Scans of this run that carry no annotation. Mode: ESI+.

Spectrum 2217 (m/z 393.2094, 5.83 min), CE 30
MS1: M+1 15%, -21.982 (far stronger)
strong (40-100%): 393.2092
weak (0-10%): 149.0234; 150.0266; 70.0655; 72.0812; 120.0812; 86.0965; 57.0705; 151.0280; 67.0554; 134.9579; 52.9034; 69.9553

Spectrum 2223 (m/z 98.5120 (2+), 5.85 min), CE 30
strong (40-100%): 81.0700
medium (10-40%): 79.0546; 87.0041; 70.0655; 55.0547; 131.9742; 113.9636
weak (0-10%): 72.9374; 70.1239; 57.9353; 90.9477; 165.0834; 60.8824; 55.0185; 53.0392; 95.7781; 70.1279

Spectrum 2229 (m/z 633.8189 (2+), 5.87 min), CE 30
strong (40-100%): 187.1075
medium (10-40%): 110.0712; 1080.5333; 159.0764; 187.0720; 300.1557
weak (0-10%): 1062.5193; 183.1491; 967.4788; 540.7843; 1081.5302; 288.1562; 633.8195

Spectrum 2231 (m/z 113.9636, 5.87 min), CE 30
strong (40-100%): 100.6106; 103.2011; 57.1837; 84.1690; 76.6091

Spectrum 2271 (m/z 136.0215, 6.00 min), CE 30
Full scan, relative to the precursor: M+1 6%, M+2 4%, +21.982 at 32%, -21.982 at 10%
strong (40-100%): 136.0213; 68.9113; 97.4215
medium (10-40%): 82.8471; 88.8187

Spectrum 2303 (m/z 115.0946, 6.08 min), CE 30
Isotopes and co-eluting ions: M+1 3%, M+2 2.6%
strong (40-100%): 68.1826; 68.1789; 97.4261
medium (10-40%): 96.9132; 55.7383; 112.0443; 51.3807; 84.1222; 109.7100; 51.2323

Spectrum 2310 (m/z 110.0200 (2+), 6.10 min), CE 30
strong (40-100%): 165.6103; 156.3283; 86.6291; 54.5703; 145.1942; 97.4266; 85.1392; 79.0586

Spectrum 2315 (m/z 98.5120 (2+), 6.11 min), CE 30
strong (40-100%): 81.0701
medium (10-40%): 79.0545; 87.0043; 113.9639; 70.0657; 57.9354; 97.0095
weak (0-10%): 72.9375; 131.9745; 55.0549; 88.0044; 70.1244; 133.9749; 53.0390; 59.7869; 90.2626; 71.0497; 112.2025

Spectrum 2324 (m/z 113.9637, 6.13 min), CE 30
strong (40-100%): 68.3018; 97.4256
medium (10-40%): 94.7955; 97.4201; 52.1516; 53.1122; 62.3591

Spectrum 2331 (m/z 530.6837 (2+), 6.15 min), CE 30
strong (40-100%): 530.6829; 156.0768; 159.0913; 110.0711; 522.1701
medium (10-40%): 516.6847; 130.0646; 522.6706; 97.4211; 399.0704; 132.0806; 86.0966; 170.0606; 88.0390; 285.1183; 771.4521; 420.4084; 267.1073

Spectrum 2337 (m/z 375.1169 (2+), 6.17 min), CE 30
strong (40-100%): 160.0429; 349.0852; 68.1038; 97.4226
medium (10-40%): 189.0682; 114.0370; 70.0656; 107.0496; 122.0598; 674.4114; 255.0447; 86.0965; 687.8365; 99.0184; 585.1904; 60.5050; 77.8045; 123.4226

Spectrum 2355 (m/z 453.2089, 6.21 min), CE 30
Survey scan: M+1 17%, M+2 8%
strong (40-100%): 453.2099
medium (10-40%): 87.0441; 120.0804
weak (0-10%): 174.9705; 103.0387; 99.8709; 108.9908

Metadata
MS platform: Thermo Scientific Q Exactive Plus
MassIVE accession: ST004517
